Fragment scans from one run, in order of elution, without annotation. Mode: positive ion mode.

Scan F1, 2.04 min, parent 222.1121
mass | Rel. Int.
91.0542 | 98
95.0490 | 57
105.0697 | 54
119.0493 | 231
120.0807 | 197
121.0646 | 40
135.0442 | 97
135.0802 | 45
149.0238 | 70
149.0593 | 47
163.0390 | 260
176.1062 | 85
176.9805 | 58
177.0543 | 59
177.0903 | 57
178.0861 | 51
178.1224 | 206
199.9966 | 67
204.1020 | 138
205.0992 | 66
205.1350 | 105
222.1125 | 999

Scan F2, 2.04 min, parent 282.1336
mass | Rel. Int.
89.0596 | 52
107.0856 | 46
124.0758 | 41
131.0856 | 47
149.0960 | 101
151.0758 | 93
176.1073 | 41
178.0863 | 141
191.1063 | 81
194.1175 | 109
207.9621 | 47
218.1175 | 48
220.0973 | 42
224.0919 | 143
236.1284 | 255
237.1280 | 69
240.1231 | 50
263.9512 | 98
264.0847 | 53
264.1212 | 57
265.1173 | 110
282.1339 | 999

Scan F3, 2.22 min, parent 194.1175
mass | Rel. Int.
107.0493 | 40
135.0441 | 500
136.0476 | 59
149.0597 | 24
176.1071 | 91
194.1177 | 999

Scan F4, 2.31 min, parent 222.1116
mass | Rel. Int.
91.0541 | 61
105.0697 | 58
119.0490 | 186
135.0441 | 80
135.0802 | 51
149.0236 | 66
149.0593 | 51
149.0962 | 39
159.0803 | 52
163.0392 | 178
176.1067 | 96
176.9806 | 86
177.0534 | 67
177.0893 | 70
178.0860 | 81
178.1226 | 182
199.9963 | 43
204.1017 | 230
204.1381 | 47
205.0983 | 90
205.1342 | 108
222.1123 | 999

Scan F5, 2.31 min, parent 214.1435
mass | Rel. Int.
81.0700 | 50
93.0699 | 46
95.0492 | 47
95.0854 | 52
105.0699 | 51
107.0855 | 68
109.0647 | 56
119.0855 | 176
123.0802 | 45
133.1013 | 137
136.1120 | 267
142.0862 | 85
151.0753 | 78
154.1227 | 148
169.0859 | 64
178.1220 | 88
179.1061 | 44
196.0959 | 50
196.1330 | 281
197.0806 | 49
197.1364 | 44
214.1436 | 999

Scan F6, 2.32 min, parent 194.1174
mass | Rel. Int.
107.0491 | 43
121.0647 | 21
135.0440 | 480
136.0474 | 47
136.0753 | 20
148.1118 | 23
149.0602 | 29
176.0705 | 28
176.1068 | 94
194.1177 | 999

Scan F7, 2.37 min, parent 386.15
mass | Rel. Int.
161.0966 | 264
177.0913 | 267
189.0909 | 265
203.0699 | 307
215.1066 | 310
217.0860 | 416
231.1016 | 333
259.0968 | 526
261.1125 | 263
269.0807 | 275
287.0915 | 454
305.1024 | 840
315.0861 | 324
323.0760 | 413
323.1135 | 608
324.1095 | 341
333.0971 | 575
334.0954 | 325
351.1089 | 999
352.1077 | 503
369.1225 | 558
370.1175 | 264

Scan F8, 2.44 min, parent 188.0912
mass | Rel. Int.
83.0494 | 52
96.0445 | 186
100.0394 | 279
100.0757 | 105
102.0915 | 111
111.0441 | 43
114.0550 | 134
128.0706 | 109
142.0499 | 274
142.0864 | 999
143.0892 | 97
146.0813 | 531
147.0835 | 52
152.1435 | 49
170.0814 | 205
188.0914 | 105

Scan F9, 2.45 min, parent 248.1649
mass | Rel. Int.
214.1227 | 77
231.1124 | 50
231.1494 | 999
248.1647 | 374

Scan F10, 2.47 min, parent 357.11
mass | Rel. Int.
161.0963 | 397
189.0910 | 466
191.0702 | 480
203.1060 | 520
205.0859 | 371
229.0865 | 376
231.1013 | 463
259.0970 | 570
276.0885 | 439
277.1076 | 696
294.0982 | 494
305.1014 | 655
321.0953 | 455
322.0930 | 757
322.1293 | 402
323.0760 | 502
323.1129 | 999
339.1066 | 534
340.1039 | 947
340.1400 | 378
341.1232 | 572
357.1135 | 708

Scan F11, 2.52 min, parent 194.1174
mass | Rel. Int.
107.0490 | 45
121.0648 | 28
135.0440 | 511
136.0475 | 52
149.0602 | 27
149.0963 | 24
150.0915 | 27
176.0702 | 35
176.1071 | 58
177.1019 | 40
194.1175 | 999

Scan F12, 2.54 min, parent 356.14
mass | Rel. Int.
147.0802 | 369
163.0752 | 408
185.0957 | 372
189.0911 | 373
201.0912 | 354
203.0697 | 375
205.0860 | 395
229.0867 | 502
231.1024 | 351
247.0962 | 573
257.0820 | 422
275.0920 | 714
275.1282 | 407
293.1036 | 643
303.0856 | 460
320.1139 | 503
321.0977 | 999
321.1362 | 385
322.0934 | 360
338.0865 | 447
338.1242 | 630
339.1084 | 881

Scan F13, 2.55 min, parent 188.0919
mass | Rel. Int.
96.0444 | 182
100.0393 | 234
100.0757 | 84
102.0915 | 104
114.0550 | 144
128.0706 | 87
142.0500 | 237
142.0863 | 999
143.0898 | 92
146.0811 | 533
170.0812 | 213
188.0929 | 93

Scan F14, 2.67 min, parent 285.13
mass | Rel. Int.
87.0442 | 77
105.0697 | 63
109.0646 | 61
114.0912 | 59
147.0800 | 58
151.0750 | 65
175.0746 | 60
177.0913 | 95
179.0699 | 68
193.0853 | 77
203.0695 | 63
205.0855 | 57
221.0800 | 74
222.0772 | 74
222.1115 | 83
239.0903 | 73
240.0861 | 60
240.1215 | 77
267.0864 | 72
268.0816 | 100
268.1129 | 107
285.1292 | 999

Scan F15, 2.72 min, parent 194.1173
mass | Rel. Int.
93.0700 | 21
95.0489 | 20
105.0701 | 20
107.0490 | 43
121.0648 | 25
135.0440 | 467
135.0794 | 19
136.0475 | 48
136.0755 | 27
149.0598 | 31
149.0964 | 28
150.0912 | 27
176.0700 | 36
176.1069 | 81
177.1021 | 43
178.0868 | 20
194.1175 | 999

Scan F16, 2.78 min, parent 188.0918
mass | Rel. Int.
85.0648 | 75
93.0697 | 53
96.0443 | 164
100.0392 | 227
100.0756 | 99
102.0911 | 106
114.0548 | 131
128.0704 | 98
129.0909 | 142
142.0499 | 252
142.0862 | 999
143.0898 | 126
146.0811 | 481
147.0847 | 42
170.0813 | 208
188.0916 | 111

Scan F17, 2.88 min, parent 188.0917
mass | Rel. Int.
96.0443 | 200
100.0392 | 193
100.0756 | 86
102.0914 | 94
105.0700 | 44
114.0550 | 123
128.0703 | 130
142.0500 | 208
142.0863 | 999
143.0884 | 97
145.1012 | 45
146.0811 | 468
147.0836 | 47
161.0957 | 48
170.0813 | 238
188.0914 | 133

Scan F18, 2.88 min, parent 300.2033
mass | Rel. Int.
89.0597 | 999
90.0632 | 50
109.0649 | 40
133.0858 | 559
134.0889 | 53
177.1122 | 171
195.1222 | 44
219.1022 | 46
236.0920 | 46
237.0744 | 56
265.1067 | 46
282.0974 | 66
283.1745 | 437
284.1784 | 87

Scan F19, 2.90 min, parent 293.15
mass | Rel. Int.
124.0755 | 67
145.1012 | 56
147.0806 | 49
157.1014 | 49
159.0803 | 50
179.1062 | 93
187.1118 | 54
188.1069 | 50
204.1027 | 49
206.1176 | 215
207.1200 | 49
230.1174 | 115
247.1454 | 87
248.0922 | 53
248.1275 | 132
249.1236 | 59
258.1123 | 96
275.1006 | 86
275.1383 | 223
276.0875 | 90
276.1229 | 516
293.1492 | 999

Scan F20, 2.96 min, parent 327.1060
mass | Rel. Int.
89.0598 | 929
133.0861 | 530
159.0803 | 380
173.0960 | 392
175.0753 | 368
177.0907 | 358
217.0860 | 423
246.1117 | 372
247.0955 | 422
263.0882 | 424
264.0889 | 358
264.1234 | 625
265.1075 | 355
282.1338 | 356
292.0838 | 397
292.1188 | 571
293.1021 | 562
309.0997 | 395
310.0930 | 572
310.1290 | 999
311.1097 | 499
327.1054 | 870

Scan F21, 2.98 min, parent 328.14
mass | Rel. Int.
109.0647 | 377
135.0804 | 430
147.0805 | 427
159.0806 | 398
175.0756 | 447
177.0915 | 437
191.1069 | 394
201.0905 | 541
203.1065 | 399
205.0861 | 559
219.1016 | 544
229.0853 | 537
247.0958 | 715
265.0707 | 424
265.1035 | 646
275.0905 | 562
275.1271 | 395
292.1196 | 481
293.1029 | 979
310.1292 | 570
311.1139 | 999
328.1369 | 725

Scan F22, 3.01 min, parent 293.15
mass | Rel. Int.
83.0493 | 51
107.0856 | 55
124.0759 | 92
131.0854 | 69
159.0809 | 58
161.0960 | 66
173.0958 | 61
201.0909 | 55
202.0875 | 50
230.1176 | 119
232.0967 | 55
232.1331 | 137
247.1428 | 50
248.0921 | 62
248.1278 | 138
249.1232 | 51
258.1122 | 163
275.0993 | 60
275.1380 | 249
276.0874 | 93
276.1218 | 710
293.1494 | 999

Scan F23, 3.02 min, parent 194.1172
mass | Rel. Int.
93.0701 | 32
105.0700 | 22
107.0491 | 52
107.0855 | 36
121.0649 | 40
135.0440 | 532
135.0803 | 44
136.0474 | 54
136.0753 | 24
148.0753 | 23
149.0600 | 41
149.0963 | 48
150.0913 | 46
176.0708 | 35
176.1071 | 121
177.0903 | 22
177.1019 | 36
194.1175 | 999

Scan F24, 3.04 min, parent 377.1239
mass | Rel. Int.
83.0494 | 147
95.0491 | 181
97.0646 | 154
111.0442 | 145
119.0855 | 91
135.0807 | 156
151.0747 | 121
201.0916 | 134
261.1113 | 154
279.0863 | 184
280.1906 | 235
297.0966 | 169
325.0913 | 250
325.1274 | 155
331.1210 | 139
343.0988 | 261
359.1179 | 230
359.1565 | 162
360.1096 | 195
360.1483 | 249
361.1387 | 174
377.1254 | 999

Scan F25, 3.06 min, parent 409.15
mass | Rel. Int.
185.0953 | 204
215.1069 | 224
239.1062 | 223
255.1009 | 214
271.0961 | 271
329.1401 | 218
331.1254 | 205
345.0985 | 214
345.1373 | 280
346.1298 | 279
347.1169 | 221
364.1041 | 212
364.1448 | 211
373.1315 | 305
374.1278 | 310
375.1091 | 245
375.1465 | 249
391.1047 | 268
391.1497 | 436
392.1374 | 696
393.1201 | 263
409.1532 | 999

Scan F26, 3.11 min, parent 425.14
mass | Rel. Int.
227.1065 | 258
273.1120 | 294
299.1278 | 260
315.1224 | 246
327.1227 | 377
343.1176 | 391
344.1171 | 299
345.0999 | 400
345.1275 | 366
361.1315 | 290
362.1255 | 426
363.1076 | 303
363.1467 | 333
373.1299 | 414
389.1252 | 370
390.1178 | 391
391.0974 | 551
391.1417 | 308
407.1373 | 533
408.1280 | 533
409.1570 | 357
425.1373 | 999

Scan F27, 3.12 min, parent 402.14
mass | Rel. Int.
161.0965 | 340
189.0911 | 345
201.0910 | 396
203.1062 | 332
231.1014 | 348
261.1134 | 330
275.0914 | 323
275.1271 | 339
285.1118 | 434
293.1018 | 381
303.0856 | 718
303.1222 | 676
321.0964 | 870
321.1323 | 707
331.1176 | 636
339.1063 | 619
349.0913 | 985
349.1292 | 954
367.0979 | 999
367.1449 | 750
385.1098 | 385
385.1502 | 326

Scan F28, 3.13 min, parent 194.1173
mass | Rel. Int.
79.0543 | 21
93.0699 | 24
95.0492 | 22
107.0491 | 46
107.0853 | 34
121.0646 | 26
121.1012 | 22
131.0856 | 25
135.0440 | 528
135.0805 | 25
136.0475 | 61
136.0756 | 32
138.0659 | 23
148.0753 | 26
149.0601 | 36
149.0961 | 51
150.0914 | 44
166.1228 | 22
176.0704 | 75
177.0907 | 27
177.1038 | 21
194.1175 | 999

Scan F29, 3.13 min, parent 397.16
mass | Rel. Int.
201.0910 | 417
227.1073 | 632
243.1020 | 433
255.1013 | 431
271.0975 | 458
289.1071 | 430
299.0909 | 434
299.1281 | 419
315.1226 | 439
317.1019 | 525
317.1385 | 565
333.0956 | 506
334.1302 | 563
335.1122 | 551
345.0990 | 450
362.1270 | 761
363.1049 | 989
363.1502 | 561
379.1048 | 495
379.1483 | 718
380.1363 | 999
381.1143 | 774

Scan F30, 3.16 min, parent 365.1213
mass | Rel. Int.
99.0442 | 118
147.0804 | 127
201.0911 | 121
213.0913 | 138
255.1018 | 136
259.0972 | 119
301.1074 | 212
301.1449 | 116
302.1029 | 227
302.1403 | 168
303.1303 | 147
319.1216 | 152
320.1535 | 137
321.1440 | 148
329.1045 | 138
330.0977 | 120
330.1348 | 147
347.1168 | 342
347.1590 | 175
348.1047 | 332
348.1469 | 286
365.1242 | 999

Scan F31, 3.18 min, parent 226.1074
mass | Rel. Int.
81.0700 | 153
83.0494 | 118
93.0700 | 198
95.0492 | 149
107.0855 | 181
109.0649 | 130
121.0649 | 161
121.1014 | 123
123.0804 | 128
135.0804 | 257
137.0596 | 812
139.0755 | 126
149.0599 | 125
163.0754 | 312
167.0702 | 183
180.1013 | 126
181.0858 | 313
191.0696 | 143
208.0967 | 896
209.0805 | 307
209.0995 | 133
226.1074 | 999

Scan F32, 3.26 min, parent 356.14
mass | Rel. Int.
135.0802 | 378
161.0963 | 368
173.0961 | 417
187.1115 | 380
203.1063 | 465
205.0864 | 460
219.1014 | 387
229.0865 | 535
231.1016 | 370
233.0812 | 389
247.0961 | 679
257.1191 | 484
275.0910 | 779
275.1246 | 610
293.1021 | 923
303.0861 | 499
303.1225 | 590
320.1136 | 438
321.0970 | 999
321.1338 | 717
338.1233 | 477
339.1089 | 927

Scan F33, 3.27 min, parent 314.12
mass | Rel. Int.
107.0857 | 448
109.0650 | 443
119.0854 | 468
133.1016 | 456
145.1009 | 453
161.0965 | 508
163.0753 | 421
177.0913 | 540
187.0754 | 415
191.0704 | 404
205.0864 | 707
207.1005 | 493
233.0803 | 701
233.1167 | 502
250.1055 | 476
251.0905 | 999
261.1119 | 447
279.0860 | 673
279.1215 | 739
296.1133 | 868
297.0930 | 732
297.1331 | 401

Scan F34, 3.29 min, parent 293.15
mass | Rel. Int.
119.0856 | 51
121.0650 | 52
124.0758 | 117
133.1013 | 57
138.0912 | 50
152.0707 | 87
159.1170 | 58
173.0960 | 53
230.1180 | 136
232.1342 | 53
234.1128 | 51
247.0981 | 59
247.1432 | 49
248.0930 | 61
248.1273 | 134
249.1242 | 52
258.1120 | 127
275.1016 | 86
275.1379 | 201
276.0877 | 116
276.1230 | 379
293.1490 | 999

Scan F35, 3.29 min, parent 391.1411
mass | Rel. Int.
149.0234 | 999
150.0263 | 82
167.0340 | 99
293.1031 | 56
311.1109 | 43
321.0970 | 44
339.1082 | 59
373.1321 | 69
374.1237 | 78
391.1414 | 269

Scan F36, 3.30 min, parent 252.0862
mass | Rel. Int.
93.0700 | 79
104.1069 | 109
105.0699 | 92
110.0602 | 77
119.0857 | 105
121.0652 | 70
125.0835 | 92
133.1009 | 84
147.0803 | 90
149.0963 | 70
151.0753 | 75
161.0963 | 105
164.1069 | 88
165.0909 | 72
189.0904 | 153
190.0860 | 97
193.0849 | 74
207.0989 | 110
234.0758 | 131
234.1117 | 116
235.0969 | 76
252.0867 | 999

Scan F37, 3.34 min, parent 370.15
mass | Rel. Int.
89.0597 | 651
133.0856 | 387
173.0957 | 354
189.0913 | 345
201.0912 | 409
215.1070 | 512
219.1009 | 409
233.1178 | 316
243.1015 | 434
245.1158 | 341
261.1117 | 496
271.0960 | 480
271.1325 | 324
289.1069 | 810
307.1179 | 839
317.1020 | 758
317.1385 | 429
335.1130 | 999
335.1496 | 408
353.1266 | 929
354.1196 | 315
370.1505 | 818

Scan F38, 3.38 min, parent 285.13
mass | Rel. Int.
105.0697 | 49
107.0854 | 51
123.0803 | 57
137.0598 | 49
147.0807 | 54
149.0965 | 71
163.0751 | 52
175.0754 | 51
177.0908 | 66
179.0704 | 51
193.0857 | 86
205.0863 | 53
221.0802 | 79
222.1122 | 59
223.0967 | 62
239.0907 | 51
240.1234 | 50
251.0908 | 51
254.1381 | 71
268.1180 | 134
269.1017 | 58
285.1301 | 999

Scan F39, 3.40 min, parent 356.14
mass | Rel. Int.
159.0801 | 490
185.0958 | 476
203.1065 | 451
205.0863 | 484
215.1058 | 453
219.1007 | 473
229.0878 | 472
229.1223 | 459
231.1016 | 522
233.0819 | 512
247.0957 | 592
257.1165 | 584
275.0934 | 847
275.1241 | 737
293.1017 | 990
303.0859 | 546
303.1223 | 789
321.0972 | 999
321.1335 | 939
338.1238 | 582
339.1047 | 866
339.1497 | 482

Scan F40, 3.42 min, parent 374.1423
mass | Rel. Int.
87.0441 | 448
95.0492 | 355
119.0853 | 358
123.0805 | 340
151.0755 | 342
175.1119 | 375
203.1073 | 403
213.0916 | 335
219.1019 | 354
233.0813 | 357
247.0954 | 528
265.1069 | 387
275.0909 | 589
275.1272 | 392
293.1015 | 960
303.0856 | 388
303.1231 | 520
311.1093 | 605
321.0963 | 784
321.1331 | 651
339.1082 | 999
339.1427 | 392

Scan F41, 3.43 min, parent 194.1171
mass | Rel. Int.
91.0543 | 21
93.0699 | 36
95.0489 | 24
105.0698 | 24
107.0490 | 49
107.0856 | 54
121.0647 | 35
121.1012 | 26
131.0858 | 26
135.0440 | 528
135.0802 | 44
136.0474 | 71
136.0759 | 30
149.0598 | 37
149.0962 | 60
150.0911 | 36
177.0905 | 32
194.1174 | 999

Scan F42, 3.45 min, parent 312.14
mass | Rel. Int.
105.0699 | 403
109.0648 | 518
147.0806 | 474
159.0804 | 434
161.0963 | 502
163.0750 | 449
177.0908 | 506
189.0907 | 546
203.0704 | 405
203.1068 | 778
205.1224 | 577
221.0812 | 418
221.1158 | 415
231.1009 | 770
248.0915 | 432
249.1105 | 992
250.1442 | 473
276.1234 | 541
277.1073 | 999
294.0981 | 653
294.1335 | 903
295.1200 | 864

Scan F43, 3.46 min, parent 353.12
mass | Rel. Int.
189.0914 | 224
199.1116 | 235
201.0912 | 242
243.1020 | 249
262.1078 | 223
271.0973 | 244
273.1125 | 240
289.1082 | 403
290.1039 | 407
307.1192 | 255
308.1177 | 305
308.1498 | 282
317.1038 | 232
318.1017 | 299
318.1349 | 287
319.1197 | 304
335.1180 | 616
335.1584 | 234
336.1086 | 609
336.1463 | 494
337.1317 | 365
353.1229 | 999

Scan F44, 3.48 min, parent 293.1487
mass | Rel. Int.
119.0856 | 35
124.0758 | 66
131.0857 | 36
162.0911 | 54
202.1223 | 47
204.1027 | 35
216.1023 | 43
229.1330 | 49
230.1175 | 131
232.0974 | 37
233.1290 | 117
234.1125 | 71
247.1448 | 99
248.0922 | 37
248.1271 | 112
258.1121 | 229
262.1069 | 33
275.1387 | 736
276.0873 | 85
276.1231 | 380
276.1481 | 37
293.1494 | 999

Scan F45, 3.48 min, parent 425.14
mass | Rel. Int.
229.1224 | 328
243.1015 | 344
269.1168 | 329
297.1094 | 380
299.1266 | 476
327.1236 | 312
343.1168 | 435
345.1334 | 458
361.1304 | 443
362.1261 | 360
363.1449 | 464
373.1286 | 490
389.1227 | 409
390.1166 | 521
391.1015 | 385
391.1433 | 620
407.1380 | 648
408.1309 | 375
408.1762 | 385
409.1122 | 372
409.1589 | 357
425.1343 | 999

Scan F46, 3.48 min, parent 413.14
mass | Rel. Int.
215.1069 | 383
229.1217 | 432
241.1225 | 375
243.1014 | 583
269.1161 | 356
271.1341 | 365
287.1269 | 428
315.1215 | 813
331.1169 | 470
333.0964 | 426
333.1329 | 726
349.1289 | 360
351.1428 | 516
361.0884 | 486
361.1279 | 892
378.1212 | 414
379.0954 | 676
379.1421 | 999
396.1251 | 436
397.1115 | 386
397.1557 | 509
413.1350 | 383

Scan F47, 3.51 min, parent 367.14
mass | Rel. Int.
95.0492 | 204
161.0956 | 212
197.0954 | 205
201.0908 | 244
215.1053 | 209
229.0850 | 220
243.1001 | 228
257.1176 | 248
285.1127 | 255
287.1281 | 245
303.1232 | 388
304.1199 | 356
321.1359 | 254
322.1293 | 327
331.1197 | 320
332.1143 | 330
333.1349 | 316
349.1327 | 589
350.1258 | 606
350.1654 | 214
351.1453 | 256
367.1384 | 999

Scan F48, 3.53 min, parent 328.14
mass | Rel. Int.
121.1009 | 357
133.1011 | 352
135.0799 | 342
161.0961 | 390
173.0965 | 354
177.0909 | 391
201.0904 | 449
203.1065 | 448
205.0863 | 394
213.0729 | 340
219.1015 | 593
247.0960 | 913
247.1324 | 346
265.1058 | 831
275.0921 | 575
275.1237 | 431
292.1168 | 348
293.1018 | 999
293.1383 | 499
310.1281 | 619
311.1096 | 746
328.1421 | 634

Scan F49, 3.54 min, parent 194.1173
mass | Rel. Int.
93.0698 | 31
105.0699 | 21
107.0492 | 55
107.0855 | 41
121.0648 | 28
121.1011 | 27
131.0857 | 23
135.0440 | 478
135.0803 | 40
136.0474 | 55
136.0757 | 23
148.0752 | 26
149.0598 | 34
149.0962 | 56
150.0913 | 36
176.0710 | 20
176.1069 | 21
177.0904 | 35
177.1031 | 20
194.1175 | 999

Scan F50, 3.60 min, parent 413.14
mass | Rel. Int.
215.1073 | 404
229.1226 | 351
259.0948 | 380
261.1119 | 354
269.1167 | 403
271.0992 | 365
273.1119 | 351
287.1274 | 557
297.1118 | 340
315.1219 | 716
331.1167 | 400
333.0963 | 478
333.1335 | 877
343.1181 | 572
349.1279 | 390
351.1462 | 499
361.0909 | 431
361.1288 | 834
379.0963 | 721
379.1421 | 999
397.1122 | 361
397.1556 | 441

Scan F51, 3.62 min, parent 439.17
mass | Rel. Int.
95.0491 | 357
135.0805 | 338
163.0755 | 342
285.1113 | 339
309.0928 | 999
313.1056 | 415
313.1431 | 470
315.1236 | 351
357.1342 | 375
359.1133 | 372
359.1540 | 535
375.1455 | 346
376.1426 | 374
377.1238 | 417
387.1064 | 364
403.1407 | 362
404.1391 | 400
405.1120 | 885
405.1590 | 359
421.1548 | 357
422.1472 | 667
423.1303 | 418

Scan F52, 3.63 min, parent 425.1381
mass | Rel. Int.
95.0492 | 395
201.0911 | 358
211.1116 | 349
227.1072 | 416
255.1012 | 399
257.1180 | 379
269.1168 | 368
281.1163 | 414
299.1270 | 550
327.1223 | 571
343.1183 | 462
345.1334 | 900
361.1275 | 508
363.1455 | 402
373.1283 | 770
390.1206 | 395
391.1017 | 470
391.1437 | 999
407.1287 | 519
408.1234 | 710
408.1741 | 364
409.1545 | 657

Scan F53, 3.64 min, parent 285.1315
mass | Rel. Int.
123.0808 | 60
133.1011 | 46
135.0804 | 44
147.0804 | 50
149.0961 | 52
151.0754 | 44
159.0804 | 42
161.0961 | 49
163.0756 | 43
175.0752 | 50
177.0908 | 66
179.1063 | 53
193.0851 | 52
203.1057 | 50
205.0855 | 67
223.0959 | 74
240.1234 | 42
249.1128 | 55
251.0901 | 53
268.1190 | 68
269.1019 | 67
285.1305 | 999

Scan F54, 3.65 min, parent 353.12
mass | Rel. Int.
171.1169 | 246
173.0957 | 255
201.0918 | 254
215.1066 | 281
243.1015 | 302
245.1162 | 243
273.1123 | 269
289.1078 | 357
290.1053 | 285
290.1399 | 246
307.1192 | 256
308.1142 | 284
317.1025 | 301
318.0981 | 253
318.1355 | 317
319.1181 | 306
335.1123 | 481
335.1541 | 294
336.1084 | 657
336.1461 | 515
337.1314 | 307
353.1221 | 999

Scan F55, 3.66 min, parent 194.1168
mass | Rel. Int.
79.0545 | 26
93.0699 | 36
95.0491 | 28
107.0493 | 45
107.0856 | 39
119.0853 | 23
121.0648 | 41
121.1009 | 23
131.0854 | 25
135.0440 | 508
135.0802 | 36
136.0474 | 45
149.0601 | 31
149.0961 | 59
150.0914 | 37
177.0907 | 41
178.0863 | 24
194.1175 | 999

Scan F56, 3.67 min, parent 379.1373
mass | Rel. Int.
83.0493 | 109
187.1115 | 103
199.1118 | 131
215.1070 | 138
227.1067 | 111
255.1020 | 116
269.1180 | 128
287.1274 | 156
297.1113 | 140
299.1278 | 117
315.1240 | 196
316.1196 | 160
317.1415 | 137
333.1353 | 154
334.1322 | 141
343.1168 | 144
344.1171 | 136
361.1330 | 276
362.1232 | 307
362.1625 | 259
363.1479 | 151
379.1385 | 999

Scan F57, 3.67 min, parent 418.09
mass | Rel. Int.
83.0492 | 42
87.0441 | 50
95.0489 | 42
109.0646 | 44
125.0593 | 41
137.0830 | 55
164.1070 | 89
177.0908 | 44
272.1635 | 46
273.1115 | 43
274.1798 | 49
290.1751 | 88
291.1211 | 43
301.1057 | 46
319.1171 | 83
337.1275 | 72
347.1112 | 64
365.1214 | 100
383.1343 | 102
401.1252 | 52
401.1694 | 44
418.0867 | 999

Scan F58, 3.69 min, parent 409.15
mass | Rel. Int.
211.1120 | 195
241.1228 | 204
243.1014 | 197
255.1011 | 177
257.1170 | 230
283.1325 | 181
300.1257 | 190
327.1236 | 196
345.1338 | 290
346.1311 | 244
347.1508 | 197
357.1344 | 183
364.1373 | 270
373.1315 | 174
374.1214 | 220
375.1479 | 308
391.1428 | 366
392.1322 | 385
392.1811 | 242
393.1186 | 179
393.1619 | 237
409.1483 | 999

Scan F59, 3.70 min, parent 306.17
mass | Rel. Int.
96.0808 | 147
97.0647 | 51
109.0650 | 46
119.0856 | 49
140.0710 | 57
143.0856 | 49
145.1012 | 50
157.1012 | 48
173.0962 | 63
205.0861 | 48
215.1066 | 98
228.1382 | 89
243.1004 | 54
256.1335 | 94
260.1651 | 60
261.1160 | 74
274.1435 | 213
275.1443 | 58
288.1593 | 192
289.1149 | 128
289.1551 | 71
306.1695 | 999

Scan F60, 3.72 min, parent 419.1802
mass | Rel. Int.
95.0490 | 498
109.0648 | 612
113.0596 | 456
121.0650 | 558
133.1010 | 484
147.0802 | 488
175.0758 | 501
177.0912 | 557
193.0860 | 476
199.1113 | 496
203.1064 | 485
213.0733 | 999
303.1224 | 574
321.0966 | 435
321.1332 | 453
339.1071 | 733
367.1004 | 499
367.1381 | 479
385.1127 | 611
401.1655 | 623
402.1201 | 609
402.1630 | 936

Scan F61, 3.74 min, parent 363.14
mass | Rel. Int.
83.0494 | 425
95.0490 | 386
97.0650 | 392
105.0701 | 450
109.0649 | 491
119.0860 | 401
123.0806 | 474
147.0803 | 384
151.0753 | 420
157.1015 | 441
161.0962 | 401
163.0755 | 407
215.1074 | 431
239.1066 | 421
257.1178 | 488
299.1282 | 538
317.1426 | 628
318.1358 | 528
331.1296 | 722
345.1387 | 999
346.1302 | 910
346.1732 | 553

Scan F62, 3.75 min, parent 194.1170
mass | Rel. Int.
93.0700 | 40
95.0490 | 24
105.0699 | 22
107.0490 | 47
107.0855 | 36
110.0602 | 26
121.0647 | 31
121.1010 | 27
131.0859 | 25
135.0440 | 516
135.0802 | 42
136.0474 | 54
149.0599 | 32
149.0961 | 72
150.0915 | 28
176.1065 | 35
177.0904 | 51
194.1175 | 999

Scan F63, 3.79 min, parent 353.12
mass | Rel. Int.
157.1013 | 236
173.0963 | 292
201.0915 | 222
203.1066 | 252
215.1065 | 252
217.1218 | 257
229.1221 | 231
247.0951 | 222
261.1130 | 224
289.1071 | 305
290.1051 | 214
307.1190 | 268
308.1148 | 238
317.1030 | 261
318.1364 | 214
319.1185 | 221
335.1146 | 307
335.1463 | 321
336.1081 | 519
336.1466 | 501
337.1263 | 314
353.1219 | 999

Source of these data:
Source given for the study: environmental samples
Instrument: Q Exactive
Preparation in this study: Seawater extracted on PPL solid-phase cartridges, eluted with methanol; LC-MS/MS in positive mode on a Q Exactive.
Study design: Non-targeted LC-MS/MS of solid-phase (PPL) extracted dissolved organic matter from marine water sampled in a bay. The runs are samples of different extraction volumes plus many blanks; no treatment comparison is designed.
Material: seawater dissolved organic matter
Extract: PPL solid-phase extraction
Method: positive mode
Data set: Marine DOM Hawaii K-Bay Survey
